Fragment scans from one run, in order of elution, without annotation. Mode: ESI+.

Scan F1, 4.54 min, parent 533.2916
 mass/charge    Abundance
    533.2910          999
    408.2781          593
    126.0272          406
    148.0086          371
    247.1732          305
    531.2807          259
    411.2536          177
     85.0340          163
    409.2823          154
    133.1034          117
    407.2932          114
    149.1020          111
    135.0855          105
    351.1913           98
    478.2682           96
    203.0861           92
    474.2220           89
    162.0639           86

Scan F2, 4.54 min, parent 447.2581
 mass/charge    Abundance
    447.2597          999
    375.2392          988
    376.2422          220
    445.2579           85
    110.0762           71
    134.0320           62
    351.1873           60
    156.0826           55
     88.0264           46
    395.3016           43
    159.1201           40
    375.1901           38
     95.0910           37
    271.2105           37
    107.0922           37
    369.1983           36
    136.0662           36
    151.1181           34

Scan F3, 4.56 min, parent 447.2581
 mass/charge    Abundance
    375.2378          999
    447.2590          798
    376.2395          210
    110.0756           72
    351.1872           57
    134.0326           45
    369.1971           40
    156.0817           38
    136.0675           38
    253.2015           36
    124.0812           36
    445.2590           36
    377.2469           29
    137.0640           29
    333.1760           28
    133.0368           28
    317.1989           27
     88.0270           26

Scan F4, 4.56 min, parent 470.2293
 mass/charge    Abundance
    345.1470          999
    346.1491          199
    468.3096          107
    351.1875           82
    156.0812           58
    180.1048           48
    347.1558           46
    369.1977           37
    333.1835           35
    110.0768           35
    367.1792           32
    344.1547           26
    139.0562           24
    327.1384           24
    352.1920           23
    145.1068           23
    422.3027           22
    159.1216           22

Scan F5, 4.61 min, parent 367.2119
 mass/charge    Abundance
    367.2115          999
    263.0849          122
    110.0744           88
    365.1996           86
    133.1064           71
    107.0904           62
    131.0538           59
    264.0883           56
    121.1075           55
    177.0962           54
    183.1241           53
    185.1350           53
    137.0631           52
    211.1485           48
     91.0589           47
    124.0806           46
    159.1227           46
    161.1345           45

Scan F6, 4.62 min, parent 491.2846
 mass/charge    Abundance
    491.2852          999
    419.2629          688
    420.2666          151
    369.1976           84
    351.1871           77
    233.1683           76
    120.0865           46
    489.3225           42
    261.1625           38
    421.2676           29
    209.1374           28
    333.1831           27
     86.1020           24
    126.0253           23
    116.0755           23
    367.1839           22
    349.1694           19
    489.2747           19

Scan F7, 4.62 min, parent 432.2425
 mass/charge    Abundance
    228.0518          999
    229.0587          951
    414.2335           99
    240.1096           89
    230.0631           85
    146.0337           74
    165.0940           68
    304.1235           61
    188.0371           61
    432.2397           57
    368.2274           46
    258.1187           43
    135.1223           42
    286.1121           41
    109.1062           39
    166.0984           39
    204.1095           36
    293.2113           35

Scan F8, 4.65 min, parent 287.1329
 mass/charge    Abundance
    181.9835          999
    199.9952          742
    163.9734          712
    162.1180          411
     85.0351          353
    144.1072          327
    203.1051          179
     91.0597          135
    133.1043          129
    119.0886          119
    218.0086          109
     81.0758          107
    235.9926           83
    145.1064           82
    275.1350           80
    254.0019           78
     79.0593           72
     93.0748           72

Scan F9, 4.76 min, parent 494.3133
 mass/charge    Abundance
    312.1986          999
    330.2085          586
    331.0842          445
    287.1676          429
    258.1895          317
    313.1877          316
    245.1552          282
    367.1309          274
    180.1054          225
    491.2861          201
    376.2143          192
    165.0579          190
    368.1388          187
    331.2101          162
    419.2638          155
    304.1941          150
    159.0850          141
    349.1724          133

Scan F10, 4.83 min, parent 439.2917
 mass/charge    Abundance
    131.0749          999
    277.1838          876
    123.0494          857
     85.0334          545
    439.2906          266
    249.1898          261
    137.0637          201
    278.1857          181
    163.0801          174
    379.2141          168
    103.0810          165
    106.0692          145
    132.0779          141
    144.1073          129
    382.3221          122
    177.0588          114
    151.0801          112
    149.0657           95

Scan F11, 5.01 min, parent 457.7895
 mass/charge    Abundance
    389.2534          999
    355.2639          168
    351.1882          140
    387.2384          138
    447.2447          118
    159.1215           84
    333.1755           77
    390.2561           74
    149.1010           71
    107.0909           71
    456.2503           71
    247.0877           68
    369.1979           67
    105.0757           66
    431.2632           66
    356.2699           58
    427.1941           58
    173.1361           55

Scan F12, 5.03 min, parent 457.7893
 mass/charge    Abundance
    389.2538          999
    351.1876          240
    355.2642          175
    149.0992          154
    447.2436          133
    333.1727          128
    247.0908          111
    429.2330          107
    390.2527           99
    431.2643           99
    147.1212           96
    133.1056           94
    413.2538           92
    387.2367           89
    159.1207           89
    229.0770           88
    445.2008           79
    199.1524           78

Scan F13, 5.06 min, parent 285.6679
 mass/charge    Abundance
    224.1289          999
    215.1232          868
    206.1184          604
    233.1348          266
    197.1121          238
    187.1108          163
    159.1209          157
    200.1182          156
    105.0750          135
    145.1055          112
    147.1211          101
    191.1111          101
    178.1042          101
     95.0904           98
    196.1014           94
    133.1059           91
    119.0907           91
    161.1361           87

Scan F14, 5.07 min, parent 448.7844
 mass/charge    Abundance
    447.2439          999
    355.2660          730
    429.2321          593
    445.2282          385
    411.2226          304
    356.2692          242
    446.2325          227
    430.2361          166
    159.1207          162
    161.1364          156
    147.1217          138
    446.4016          123
    427.2183          113
    373.2762          112
    119.0897          106
    121.1056          100
    185.1350           96
    195.1438           95

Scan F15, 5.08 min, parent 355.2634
 mass/charge    Abundance
    355.2601          999
    145.1059          998
    143.0906          901
    159.1211          719
    157.1060          658
    185.1362          592
    225.1666          579
    209.1369          575
    235.1514          531
    297.1881          509
    245.1559          483
    183.1207          463
    353.2459          457
    227.1450          436
    147.1207          429
    199.1510          428
    271.1719          423
    169.1062          420

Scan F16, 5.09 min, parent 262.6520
 mass/charge    Abundance
    223.1208          999
    214.1156          619
    232.1254          502
    205.1104          360
    241.1311          242
    191.1040          228
    173.0936          206
    182.1017          194
     93.0763          190
    217.0765          161
    159.1214          142
    147.1205          140
    105.0757          139
    145.1058          133
    164.0887          126
    253.2004          121
    169.0736          121
    171.0389          118

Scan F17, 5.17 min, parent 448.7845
 mass/charge    Abundance
    447.2434          999
    429.2336          434
    355.2657          258
    159.1214          160
    445.2299          153
    430.2374          129
    411.2213           93
    147.1221           87
    356.2691           87
    135.1218           79
    337.2579           60
    195.1409           57
    446.2788           57
    173.1386           55
    437.2788           55
    161.1373           54
    133.1069           49
    124.0805           46

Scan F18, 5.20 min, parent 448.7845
 mass/charge    Abundance
    447.2441          999
    429.2339          457
    355.2661          409
    411.2214          150
    159.1204          146
    445.2297          117
    356.2698          111
    147.1213          110
    430.2348          109
    161.1360           96
    124.0805           92
    373.2758           86
    135.1220           80
    446.2764           68
    337.2559           67
    410.2623           65
     95.0921           63
    427.2159           62

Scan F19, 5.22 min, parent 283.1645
 mass/charge    Abundance
    224.1286          999
    215.1227          937
    206.1183          481
    159.1211          231
    197.1127          216
    233.1326          194
    105.0750          189
     95.0910          183
    133.1058          169
    145.1054          161
    196.0980          140
    121.1066          130
    203.1045          129
    131.0905          123
    107.0902          119
    205.1116          117
    119.0908          114
    157.1057          111

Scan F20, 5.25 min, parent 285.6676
 mass/charge    Abundance
    215.1234          999
    224.1279          970
    206.1183          648
    233.1332          331
    159.1212          218
    197.1112          212
    161.1366          136
     95.0901          134
    133.1050          134
    145.1056          134
    214.1156          131
    105.0756          129
    196.1028          126
    223.1215          125
     98.9795          112
    200.1181          112
    121.1066          111
    107.0895          100

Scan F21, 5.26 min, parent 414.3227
 mass/charge    Abundance
    414.3241          999
     85.0341          675
    109.1069          158
    107.0898          139
    144.1054          106
    119.0904          100
    133.1083           95
    209.1396           95
    185.1394           88
    397.3094           85
    105.0774           84
    173.1334           84
    137.0980           82
    355.2681           80
    369.2007           79
    147.1193           77
    149.1364           77
    135.1216           74

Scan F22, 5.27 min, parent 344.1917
 mass/charge    Abundance
    239.1504          999
    187.0415          394
    222.1875          392
    240.2009          163
    139.0258          130
    240.1528          128
    344.1960          123
    188.0441          116
     95.0914           94
     81.0746           90
    223.1772           82
    121.1073           79
    155.1483           70
    135.1220           66
    212.1508           64
    119.0895           60
    171.1232           59
     85.1076           57

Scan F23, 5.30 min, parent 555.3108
 mass/charge    Abundance
    555.3107          999
    130.0546          204
    189.1673          156
     85.0339          117
    333.2067          106
    144.1060          103
    119.0906           79
    122.0316           76
    553.2964           69
    164.0417           65
    105.0745           53
    133.1062           48
    426.2708           48
    392.2816           37
    394.2964           37
    147.1210           34
    160.0456           32
    243.1509           32

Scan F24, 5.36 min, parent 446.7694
 mass/charge    Abundance
    445.2285          999
    427.2177          291
    355.2654          189
    353.2479          162
    429.2329          126
    389.2718          103
    147.1223          100
    371.2604          100
    159.1224           93
    428.2198           86
    161.1359           82
    145.1059           73
    133.1045           68
    335.2448           65
    356.2708           62
    354.2534           62
    157.1064           61
    119.0906           60

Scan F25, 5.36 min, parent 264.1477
 mass/charge    Abundance
    224.1288          999
    223.1210          709
    206.1182          550
    169.0740          549
    215.1235          484
    170.0825          411
    105.0746          360
    214.1159          346
    107.0901          330
    205.1096          322
    196.1011          309
    159.1200          308
     97.9724          306
    147.1215          306
    145.1060          285
    133.1055          282
    142.0523          276
    203.1044          273

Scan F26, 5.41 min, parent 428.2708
 mass/charge    Abundance
    355.2662          999
    356.2696          245
    373.2761          138
    411.2223          136
     85.0338          108
    213.1671           83
    147.1213           72
    245.1574           71
    247.1719           69
    159.1218           69
    145.1061           63
    161.1369           59
    287.2250           59
    199.1527           53
    393.2137           49
    227.1839           48
    261.1891           45
    337.2551           43

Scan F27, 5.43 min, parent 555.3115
 mass/charge    Abundance
    555.3111          999
     85.0341          235
    333.2096          235
    130.0908          158
    144.1065          137
    189.1688           83
    274.1140           83
    122.0320           73
    203.1838           64
    164.0419           62
    183.0688           61
    133.1063           60
    334.2120           58
    119.0903           56
    105.0751           43
    243.1487           43
    394.2964           39
    378.2674           37

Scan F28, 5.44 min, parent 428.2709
 mass/charge    Abundance
    355.2663          999
    356.2695          220
    373.2775          169
    411.2227          109
    247.1732           94
    213.1683           87
     85.0341           86
    159.1219           86
    147.1217           80
    145.1064           74
    227.1836           70
    245.1573           70
    161.1373           64
    337.2546           62
    119.0908           62
    287.2258           61
    107.0905           59
    105.0755           58

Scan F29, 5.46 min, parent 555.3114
 mass/charge    Abundance
    555.3116          999
     85.0346          286
    333.2092          202
    144.1068          189
    130.0905          133
    131.0752          123
    189.1673           79
    455.3133           72
    119.0899           71
    274.1147           70
    122.0318           67
    183.0688           62
    164.0409           62
    105.0749           52
    130.0548           52
    334.2099           50
    277.0929           48
    243.1521           47

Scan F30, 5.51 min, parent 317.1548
 mass/charge    Abundance
    180.1060          999
    240.0582          278
    222.0484          252
    204.0373          150
    224.0639          127
    181.1082          109
    206.0509           98
    124.0808           95
    242.0712           92
    196.0681           75
    120.0863           73
    138.0956           72
    258.0694           54
    178.0597           52
    210.0484           49
    121.0928           45
    134.1010           43
    241.0629           42

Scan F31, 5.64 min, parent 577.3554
 mass/charge    Abundance
    577.3568          999
    505.3370          424
    575.3397          371
    506.3383          109
    503.3192          105
    494.3501           90
    495.3565           58
    333.2465           56
    504.3276           35
    507.3453           21
    538.2422           19
    123.0488           17
    483.2849           16
    142.9424           16
    151.0814           15
    435.2791           14
    355.2650           12
    574.3608           12

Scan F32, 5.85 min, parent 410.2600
 mass/charge    Abundance
    309.2607          999
    355.2665          874
    392.2495          391
    145.1055          356
    337.2559          274
    392.7527          260
    215.1830          248
    401.2550          240
    356.2703          218
    373.2764          200
    310.2634          199
    401.7571          170
    199.1524          164
    149.1360          142
    147.1215          141
    159.1210          135
    213.1669          132
    161.1359          114

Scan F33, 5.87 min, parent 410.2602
 mass/charge    Abundance
    309.2610          999
    355.2664          924
    337.2539          353
    145.1054          341
    215.1837          279
    147.1218          245
    310.2653          226
    356.2692          218
    373.2766          204
    392.2487          192
    199.1528          179
    401.2545          167
    149.1370          159
    392.7513          153
    213.1666          138
    107.0905          133
    245.1584          119
    133.1062          115

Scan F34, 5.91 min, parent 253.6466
 mass/charge    Abundance
    223.1208          999
    232.1256          458
    214.1154          416
    233.0733          332
    215.0626          275
    201.1261          212
    147.1216          209
    204.1121          200
    197.0521          184
    121.1052          167
    205.1101          165
    173.1371          162
    161.1354          157
    179.0422          144
     95.0907          137
    159.1213          133
    133.0380          133
    186.1029          132

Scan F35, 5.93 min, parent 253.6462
 mass/charge    Abundance
    223.1201          999
    232.1254          729
    233.0718          534
    214.1174          396
    147.1221          376
    204.1113          333
    201.1269          312
    215.0633          304
    205.1089          251
    161.1358          218
    159.1191          217
    107.0899          200
    195.1090          197
    105.0755          195
    179.0424          187
    187.1505          184
    173.1362          178
    192.1216          172

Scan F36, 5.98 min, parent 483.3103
 mass/charge    Abundance
    483.3108          999
    335.1903          195
    353.2026           75
    333.2414           75
    317.1824           72
    149.1006           46
    435.2459           44
    209.1192           41
    481.2987           41
    460.2039           38
    206.1067           37
    447.2429           29
    126.0267           29
    161.1367           27
    107.0902           22
    189.1343           22
    465.3061           22
    336.1936           21

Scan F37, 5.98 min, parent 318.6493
 mass/charge    Abundance
    282.0322          999
    264.0219          718
    220.0309          385
    238.0429          360
    246.0119          300
    202.0220          297
    222.0122          226
    159.1211          192
    256.0514          172
    119.0899          160
    107.0895          156
    145.1034          152
    147.1196          151
    192.0380          117
    210.0475          114
    239.1821          111
    300.0428          109
    161.1374          108

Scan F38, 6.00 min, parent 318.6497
 mass/charge    Abundance
    282.0325          999
    264.0214          726
    238.0419          377
    202.0220          319
    246.0105          314
    220.0312          275
    256.0558          272
    147.1222          215
    210.0497          209
    145.1066          192
    192.0364          177
    157.1062          145
    283.0314          142
    109.1043          138
    107.0898          137
    161.1354          120
    222.0116          119
    119.0890          118

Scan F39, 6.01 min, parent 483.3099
 mass/charge    Abundance
    483.3095          999
    335.1921          208
    317.1815           99
    149.1016           98
    353.2046           97
    481.2942           93
    435.2537           87
    333.2442           80
    189.1348           67
    460.2116           52
    478.2191           42
    147.1247           39
    206.1093           35
    481.2471           35
    121.1074           34
    123.1222           31
    436.2526           31
    209.1209           30

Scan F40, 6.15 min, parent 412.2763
 mass/charge    Abundance
    357.2817          999
    358.2843          260
    161.1374          184
    135.1211          175
    147.1213          162
    395.2285          140
    149.1376          140
    175.1518          121
    133.1051          118
    215.1841          115
    109.1061          104
    195.1412          104
    247.1732           98
    275.2036           95
    261.1877           93
    243.2140           91
     95.0912           88
    121.1060           86

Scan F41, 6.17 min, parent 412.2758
 mass/charge    Abundance
    357.2819          999
    355.2653          276
    147.1212          255
    358.2851          232
    161.1370          216
    135.1213          184
    337.2570          179
    215.1818          152
    149.1375          149
    119.0901          148
    133.1065          142
    247.1714          130
    107.0901          127
    175.1516          125
    109.1066          123
    159.1214          116
    395.2277          113
    201.1671          103

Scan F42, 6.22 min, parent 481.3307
 mass/charge    Abundance
    481.3308          999
    306.2821          585
    307.2850          237
    397.2711           84
    437.2666           53
    398.2766           34
    450.2641           31
    149.1017           30
    313.2156           29
    191.1082           28
    341.2095           27
    432.2496           26
    308.2895           24
    438.2708           23
    414.2426           23
    435.2502           18
     81.0760           18
     95.0913           18

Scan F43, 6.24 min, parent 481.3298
 mass/charge    Abundance
    481.3308          999
    306.2825          452
    307.2859          188
    397.2726           90
    184.0780           75
    313.2182           40
    437.2690           39
    149.0998           38
    432.2506           34
    450.2650           30
    435.2485           26
    191.1104           24
    398.2794           23
    341.2070           17
    308.2865           17
    414.2379           16
     95.0903           14
    149.1377           14

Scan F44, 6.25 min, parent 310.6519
 mass/charge    Abundance
    266.0365          999
    248.0262          902
    230.0174          562
    220.0319          424
    202.0209          385
    186.0271          313
    147.1209          267
    238.0417          249
    204.0375          234
    184.0111          232
    222.0471          224
    145.1055          211
    119.0902          185
    284.0458          182
    240.0582          169
    239.1821          151
    159.1197          131
    267.0421          112

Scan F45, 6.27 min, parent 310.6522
 mass/charge    Abundance
    266.0367          999
    248.0265          823
    230.0164          385
    202.0219          378
    238.0421          317
    220.0331          301
    204.0359          250
    186.0266          238
    222.0476          203
    240.0590          160
    184.0100          147
    123.0486          122
    105.0751          106
    145.1049           95
    159.1205           87
    133.1057           86
    254.2065           82
    119.0906           78

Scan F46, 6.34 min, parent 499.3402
 mass/charge    Abundance
    499.3395          999
    497.3106          933
    497.8039          283
    461.2950          204
    496.3146           85
    461.8003           77
    333.2447           55
    184.0809           42
    195.0065           35
    461.2498           23
    479.3103           20

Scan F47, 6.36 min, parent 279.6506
 mass/charge    Abundance
    184.0781          999
    125.0050          724
    240.1026          310
    136.9358          241
    162.9529          207
    216.9819          168
    112.9971          167
    135.1220          167
     86.1017          164
    198.9724          164
     79.0593          163
    104.1132          154
    107.0915          139
    166.0685          137
    154.9452          131
    118.9255          128
    131.0074          114
    147.1199          114

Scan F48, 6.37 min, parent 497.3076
 mass/charge    Abundance
    495.3104          999
    497.3131          695
    184.0785          145
    457.2366          135
    461.2922          114
    461.7969          106
    333.2395          100
    327.2037           70
    367.2170           66
    411.2495           48
    431.2534           45
    337.2771           44
    191.1078           42
    353.2036           42
    477.2969           42
    355.1931           42
    494.3377           40
    230.1240           36

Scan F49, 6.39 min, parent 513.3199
 mass/charge    Abundance
    513.3187          999
    511.3036          166
    449.2605           39
    493.3006           30
    151.0816           21
    431.2458           17
    447.2449           14
    184.0796           13
    124.0438           13
    413.2320           12
    473.1987           11
    415.2855           11
    494.2949           10
    510.3187            9
    429.2342            8
    109.1058            8
    191.1069            7
    467.2681            7

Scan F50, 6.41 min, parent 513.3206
 mass/charge    Abundance
    513.3198          999
    511.3038          249
    431.2520           40
    449.2591           37
    184.0771           28
    493.2852           27
    151.0786           24
    413.2310           21
    510.2979           20
    447.2497           17
    467.2678           15
    126.0260           14
    415.2833           13
    471.2805           12
    495.3447           12
    496.3179           11
    135.1212           10

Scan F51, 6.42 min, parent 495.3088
 mass/charge    Abundance
    495.3082          999
    411.2523          114
    184.0777           82
    493.2915           59
    412.2547           51
    327.1936           39
    165.0965           37
    179.0733           31
    473.2033           31
    159.1225           28
    231.1367           27
    149.1004           27
    367.2193           25
    109.1055           24
    135.1215           23
    457.2408           23
    342.1851           21
    461.7933           18

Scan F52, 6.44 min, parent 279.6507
 mass/charge    Abundance
    184.0775          999
    104.1120          537
    125.0050          333
    180.9617          330
    112.9961          315
    136.9357          291
    162.9518          241
    198.9716          203
    154.9465          171
    131.0068          166
     86.1029          152
    216.9820          140
    118.9262          138
    210.9718          104
    172.9566          102
    139.0356           98
     81.0760           85
    192.9605           79

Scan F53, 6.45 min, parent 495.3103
 mass/charge    Abundance
    495.3097          999
    411.2519          137
    184.0777           66
    327.1970           47
    412.2569           42
    493.2947           39
    328.2011           36
    104.1143           33
    337.2052           29
    355.1866           29
    477.2975           26
    461.2914           24
    165.0957           19
    333.2456           19
    133.1053           19
    205.1279           19
    179.0735           18
    367.2115           16

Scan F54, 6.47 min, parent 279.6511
 mass/charge    Abundance
    184.0771          999
    104.1114          465
    112.9962          326
    180.9606          290
    162.9509          261
    136.9353          253
    154.9465          235
    131.0069          221
    198.9727          206
    125.0051          170
     86.1023          149
    216.9824          142
    210.9724          129
    118.9245          111
    149.0166          100
    139.0376           91
    172.9571           89
    192.9601           73

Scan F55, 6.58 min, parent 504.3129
 mass/charge    Abundance
    504.3105          999
    468.3036          263
    468.8034          155
    501.3546          120
    469.3068           97
    502.3602           83
    201.0997           81
    195.0050           66
    131.0747           56
    184.0774           51
    337.2744           47
    104.1124           45
    133.1029           31
    230.1269           31
    194.1124           30
     98.9886           28
    135.1199           28
    159.1240           25

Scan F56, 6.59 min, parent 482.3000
 mass/charge    Abundance
    482.2985          999
    308.2988          664
    309.3003          176
    446.7912          155
    446.2903          139
    184.0769           61
    230.1195           60
    201.1006           59
    479.2919           57
    307.2852           53
    131.0750           47
    463.3199           46
    463.2820           44
    145.1028           43
    149.1028           40
    103.0817           39
    133.1078           38
    447.2964           37

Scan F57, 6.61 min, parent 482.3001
 mass/charge    Abundance
    482.2986          999
    308.2965          868
    309.3023          160
    446.2864          153
    131.0738           93
    446.7967           87
    121.1047           58
    479.2849           54
    333.2463           51
    307.2852           48
    303.1386           44
    184.0769           39
    315.2332           39
    339.2920           38
    109.1095           38
    465.3068           38
    463.2836           36
    165.0940           35

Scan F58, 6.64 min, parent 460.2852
 mass/charge    Abundance
    151.0801          999
    460.2853          975
    191.1113          345
    149.1011          278
    205.1288          178
    149.1373          165
    152.0826          151
    189.1311          144
    165.0970          143
    147.1200          137
    133.1055          128
    177.0960          125
    161.1383          123
    107.0897          121
    189.1663          107
    423.3260          105
    187.1528          100
    109.1055           93

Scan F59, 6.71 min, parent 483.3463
 mass/charge    Abundance
    483.3458          999
    481.3313          116
    481.2897           80
    308.2983           79
    339.2875           45
    109.1079           25
    333.2416           23
    311.1964           19
    184.0762           18
    340.2945           16
    104.1136           14
    214.0735           14

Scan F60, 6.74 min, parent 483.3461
 mass/charge    Abundance
    483.3461          999
    481.3292          150
    481.2937          122
    339.2896           95
    308.2954           45
    340.2970           26
    309.3004           20
    313.2735           19
    173.1045           16
    121.1048           15
    341.2989           15
    163.1181           13
    135.1206           13
    189.1709           13
    465.2937           12

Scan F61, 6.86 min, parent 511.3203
 mass/charge    Abundance
    511.3161          999
    475.3111          103
    509.2874           99
    184.0765           88
    475.8141           67
    476.3128           46
    117.0939           32
    482.3165           31
    175.1380           30
    180.0797           29
    339.2935           21
    201.0994           20
    337.2061           20
    477.2698           19
    151.0793           19
    289.1453           19
    509.3571           17

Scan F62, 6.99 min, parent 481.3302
 mass/charge    Abundance
    481.3308          999
    165.0956          306
    317.2464          113
    187.0406          107
    184.0783           69
    104.1127           65
    109.1057           55
    205.1291           52
    231.1407           52
    479.2998           51
    137.1375           45
     81.0750           45
    224.0975           44
    318.2529           36
    191.1132           35
    425.3355           33
    166.1001           32
    149.0986           30

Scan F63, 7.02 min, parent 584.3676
 mass/charge    Abundance
    584.3680          999
    548.3560          298
    131.0759          163
    548.8571          155
    549.3572           78
    299.1412           74
    180.1060           68
    259.1415           33
    103.0811           31
    230.1203           25
    327.1814           22
    549.8580           20
    464.2198           19
    135.1223           18
    303.1734           17
    133.0901           16
    519.3378           15
    149.1383           15

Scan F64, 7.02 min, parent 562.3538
 mass/charge    Abundance
    562.3536          999
    526.3405          287
    526.8433          179
    131.0743          120
    527.3450           61
    230.1202           43
    201.1013           29
    103.0793           27
    259.1413           25
    559.3456           23
    491.3061           23
    509.3163           22
    117.0957           19
    367.3397           17
    146.0626           16
    187.1523           15
    288.1574           14
    172.0856           13

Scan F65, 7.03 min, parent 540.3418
 mass/charge    Abundance
    540.3401          999
    504.3288          353
    504.8311          197
    131.0753          136
    505.3324           62
    103.0813           41
    259.1388           29
    230.1203           27
    194.1108           22
    201.0990           21
    505.8330           21
    415.2518           19
    501.2997           19
    165.0901           18
    117.0948           17
    497.3531           17
    433.2633           15
    537.3439           15

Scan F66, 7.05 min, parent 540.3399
 mass/charge    Abundance
    540.3399          999
    504.3281          211
    504.8311          156
    505.3343           86
    131.0760           58
    175.1380           33
    117.0954           32
    201.1007           22
    498.4934           20
    451.2722           19
    189.1165           17
    109.1065           16
    505.8351           16
    538.3650           15
    259.1418           15
    171.1083           15
    181.0863           15
    162.9062           14

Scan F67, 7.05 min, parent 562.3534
 mass/charge    Abundance
    562.3539          999
    526.3424          279
    526.8429          179
    131.0749           81
    527.3475           78
    175.1387           27
    201.1022           26
    103.0802           24
    230.1190           23
    117.0947           18
    194.1109           15
     59.0589           15
    560.3395           15
    189.1157           14
    133.0920           14
    165.0953           13
    317.1853           13
    491.3052           13

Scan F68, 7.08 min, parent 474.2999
 mass/charge    Abundance
    474.3010          999
    438.2903          403
    165.0945          272
    438.7914          199
    231.1375           78
    259.1393           49
    439.2923           48
    205.1261           44
    201.0105           43
    201.1009           40
    133.1088           36
    161.1394           36
    135.1215           35
    451.2821           35
    109.1080           34
    181.0858           33
    472.2576           32
     81.0769           31

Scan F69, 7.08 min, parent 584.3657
 mass/charge    Abundance
    584.3666          999
    299.1411          112
    548.3564          108
    180.1062           75
    548.8618           55
    131.0741           40
    464.2137           33
    555.8620           25
    201.1012           22
    117.0945           17
    555.3596           17
    333.1540           17
    141.0219           16
    175.1451           14
    221.1537           14
    313.2065           13

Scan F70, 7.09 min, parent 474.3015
 mass/charge    Abundance
    474.2997          999
    438.2891          442
    438.7894          315
    165.0948          132
    131.0736          109
    439.2920           99
    230.1199           49
    121.1062           41
    194.1081           40
    109.1097           38
    427.2187           37
    201.1027           35
    133.1080           35
    123.1204           34
    205.1250           32
    203.1122           31
    231.1378           29
    281.1494           29

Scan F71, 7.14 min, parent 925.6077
 mass/charge    Abundance
    922.0092          999
    923.0124          256
    925.6080          234
    924.0165           49

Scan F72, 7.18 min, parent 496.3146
 mass/charge    Abundance
    496.3138          999
    431.2490           42
    449.2621           41
    184.0795           22
    467.3101           19
    165.0954           18
    109.1068           17
    131.0745           17
    155.0161           16
    447.2629           16
    494.3351           16
    460.2978           14
    331.2610           14
    331.1785           14
    331.2087           13
    389.2273           13
     99.0879           13
    478.3076           13

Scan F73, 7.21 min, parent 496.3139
 mass/charge    Abundance
    496.3136          999
    155.0168           41
    184.0780           34
    493.2938           23
    467.3131           22
    449.2616           21
    494.2946           18
    494.3525           17
    389.2141           17
    331.1874           14
    433.2623           14
    460.3161           14
    223.1079           13
    139.0831           13
    205.1270           12
    447.2936           11

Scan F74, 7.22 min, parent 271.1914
 mass/charge    Abundance
    230.1655          999
    221.1604          797
    239.1691          291
    109.1060          249
     95.0901          207
    255.2135          135
    107.0896          135
    175.1135          104
    212.1572          101
    135.1202           96
    248.1747           92
    159.1212           90
    105.0762           87
    225.1365           86
    182.1212           86
    147.1198           85
    133.1075           82
    189.1718           78

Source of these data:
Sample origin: Mus musculus
MS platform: impact
Study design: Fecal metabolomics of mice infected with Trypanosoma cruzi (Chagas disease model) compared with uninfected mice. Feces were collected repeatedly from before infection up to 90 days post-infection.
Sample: health: healthy; latitude and longitude as deposited: 32.84 N, 117.26 W; method: LC-MS C18 positive ESI, maXis Impact; material: feces; treatment: uninfected control; time: day 90 post-infection; extract: 50% methanol; infection phase: post
MassIVE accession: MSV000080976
